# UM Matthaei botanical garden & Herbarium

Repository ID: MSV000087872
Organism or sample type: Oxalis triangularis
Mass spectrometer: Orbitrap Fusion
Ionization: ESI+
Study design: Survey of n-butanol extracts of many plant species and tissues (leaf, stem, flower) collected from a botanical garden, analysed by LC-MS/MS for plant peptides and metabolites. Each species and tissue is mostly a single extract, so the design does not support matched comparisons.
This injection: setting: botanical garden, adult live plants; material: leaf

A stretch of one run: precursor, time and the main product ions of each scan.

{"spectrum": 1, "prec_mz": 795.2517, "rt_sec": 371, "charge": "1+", "peaks": [[745.932, 8], [528.516, 6], [487.157, 26], [487.094, 6], [469.150, 14], [415.104, 8], [397.092, 6], [379.082, 29], [337.071, 16], [330.750, 5], [313.070, 39], [291.086, 8], [283.060, 16], [235.764, 5], [147.044, 100]]}

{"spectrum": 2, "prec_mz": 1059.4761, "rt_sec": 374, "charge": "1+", "peaks": [[897.419, 14], [760.191, 4], [736.351, 45], [598.138, 32], [560.319, 15], [437.070, 4], [300.290, 100], [282.279, 8], [261.037, 59], [162.076, 44]]}

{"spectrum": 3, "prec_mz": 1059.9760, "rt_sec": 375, "peaks": [[898.415, 17], [897.420, 44], [760.191, 14], [737.354, 16], [736.351, 87], [599.140, 7], [598.138, 62], [560.319, 24], [437.069, 7], [301.293, 10], [300.289, 100], [282.279, 6], [261.037, 56], [162.076, 32]]}

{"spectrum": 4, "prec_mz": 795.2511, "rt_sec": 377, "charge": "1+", "peaks": [[487.158, 56], [469.149, 46], [451.139, 18], [415.103, 17], [403.031, 7], [397.093, 25], [379.081, 57], [365.723, 8], [357.868, 8], [337.070, 43], [313.071, 86], [283.060, 22], [251.851, 8], [149.120, 7], [147.044, 100], [110.016, 7], [107.918, 8], [68.048, 6]]}

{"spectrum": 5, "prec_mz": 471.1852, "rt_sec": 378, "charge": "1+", "peaks": [[471.181, 100], [388.377, 3], [385.146, 16], [382.217, 3], [367.136, 20], [346.342, 3], [299.110, 23], [281.099, 38], [238.219, 3], [213.073, 12], [212.774, 2], [195.063, 14], [50.946, 2]]}

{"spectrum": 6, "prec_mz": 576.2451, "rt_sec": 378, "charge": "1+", "peaks": [[337.106, 5], [325.107, 7], [305.082, 5], [201.055, 12], [197.080, 4], [192.065, 4], [179.070, 67], [177.055, 100], [175.039, 7], [151.075, 5], [147.044, 26], [145.028, 5], [137.060, 18]]}

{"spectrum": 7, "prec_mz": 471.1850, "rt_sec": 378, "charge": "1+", "peaks": [[471.182, 100], [385.146, 19], [367.135, 23], [299.110, 28], [293.272, 2], [281.099, 37], [243.239, 2], [240.725, 2], [213.072, 8], [195.063, 14], [62.092, 2], [50.060, 2]]}

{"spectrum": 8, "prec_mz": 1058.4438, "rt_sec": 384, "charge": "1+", "peaks": [[896.388, 18], [734.335, 48], [558.302, 18], [424.307, 4], [298.274, 100], [280.264, 7], [261.036, 11]]}

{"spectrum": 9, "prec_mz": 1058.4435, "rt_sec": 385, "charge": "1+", "peaks": [[896.383, 19], [734.337, 50], [558.303, 20], [298.274, 100], [280.262, 10], [266.992, 6], [261.037, 18], [182.789, 5], [142.131, 5]]}

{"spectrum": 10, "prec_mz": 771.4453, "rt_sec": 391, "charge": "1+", "peaks": [[769.519, 4], [419.025, 5], [397.217, 100], [367.206, 62], [335.180, 93], [293.133, 73], [263.122, 24], [188.799, 4], [184.074, 4]]}

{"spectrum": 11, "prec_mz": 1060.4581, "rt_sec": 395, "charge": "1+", "peaks": [[898.404, 13], [736.351, 34], [560.319, 15], [300.289, 100], [282.279, 8], [261.037, 10]]}

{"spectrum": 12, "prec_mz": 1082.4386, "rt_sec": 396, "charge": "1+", "peaks": [[920.390, 4], [783.159, 20], [621.103, 100], [459.050, 56], [445.074, 4], [361.076, 5], [283.019, 8]]}

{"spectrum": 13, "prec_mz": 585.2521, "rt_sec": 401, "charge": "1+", "peaks": [[585.251, 94], [329.084, 62], [329.046, 4], [279.157, 100]]}

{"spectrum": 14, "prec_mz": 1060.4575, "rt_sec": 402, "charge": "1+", "peaks": [[736.351, 34], [560.319, 15], [300.289, 100], [282.279, 8], [261.037, 12]]}

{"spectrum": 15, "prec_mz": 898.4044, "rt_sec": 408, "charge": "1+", "peaks": [[736.351, 19], [560.319, 12], [300.290, 100], [282.279, 10], [261.037, 8]]}

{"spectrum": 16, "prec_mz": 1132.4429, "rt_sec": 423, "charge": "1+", "peaks": [[1102.295, 5], [970.384, 18], [736.349, 15], [560.320, 14], [549.199, 5], [527.055, 5], [300.290, 100], [282.280, 8], [261.036, 7]]}

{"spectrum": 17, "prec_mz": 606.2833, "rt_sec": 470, "peaks": [[606.283, 100], [591.257, 3], [574.256, 7], [547.269, 19], [546.259, 5], [531.237, 1], [519.237, 7], [505.263, 1], [491.243, 1], [461.231, 1], [460.228, 1], [459.217, 12]]}

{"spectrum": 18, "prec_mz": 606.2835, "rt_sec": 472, "peaks": [[606.283, 100], [591.261, 3], [574.258, 7], [547.270, 22], [546.262, 6], [519.237, 8], [505.260, 2], [492.256, 1], [460.227, 2], [459.217, 14]]}

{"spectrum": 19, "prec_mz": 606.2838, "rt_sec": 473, "peaks": [[606.283, 100], [591.261, 4], [578.291, 1], [574.259, 7], [547.270, 20], [546.261, 7], [531.238, 1], [519.237, 9], [505.264, 1], [460.225, 2], [459.217, 13]]}

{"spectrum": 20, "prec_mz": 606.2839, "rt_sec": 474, "peaks": [[606.283, 100], [591.258, 3], [578.279, 1], [574.257, 6], [547.356, 1], [547.270, 19], [546.261, 6], [531.240, 1], [519.238, 9], [505.256, 2], [461.232, 1], [460.224, 1], [459.218, 12]]}

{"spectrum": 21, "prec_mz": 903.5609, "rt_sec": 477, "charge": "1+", "peaks": [[903.560, 44], [885.550, 17], [625.264, 100], [624.254, 28], [623.246, 8], [607.255, 35], [606.245, 12], [597.267, 5], [593.258, 8], [591.258, 5], [581.274, 11], [575.267, 18], [565.241, 52], [564.231, 8], [563.225, 4], [547.229, 12], [538.257, 26], [537.249, 24], [521.252, 8], [515.244, 7], [503.244, 10]]}

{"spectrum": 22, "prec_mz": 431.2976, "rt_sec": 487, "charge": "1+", "peaks": [[327.214, 21], [281.172, 24], [239.125, 32], [209.114, 100], [207.099, 9], [179.104, 12], [177.088, 20], [163.073, 88]]}

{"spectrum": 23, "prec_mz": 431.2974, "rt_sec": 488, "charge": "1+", "peaks": [[327.214, 7], [323.219, 8], [285.167, 11], [281.172, 10], [239.125, 16], [209.114, 100], [207.099, 4], [179.104, 5], [177.088, 22], [163.073, 59]]}
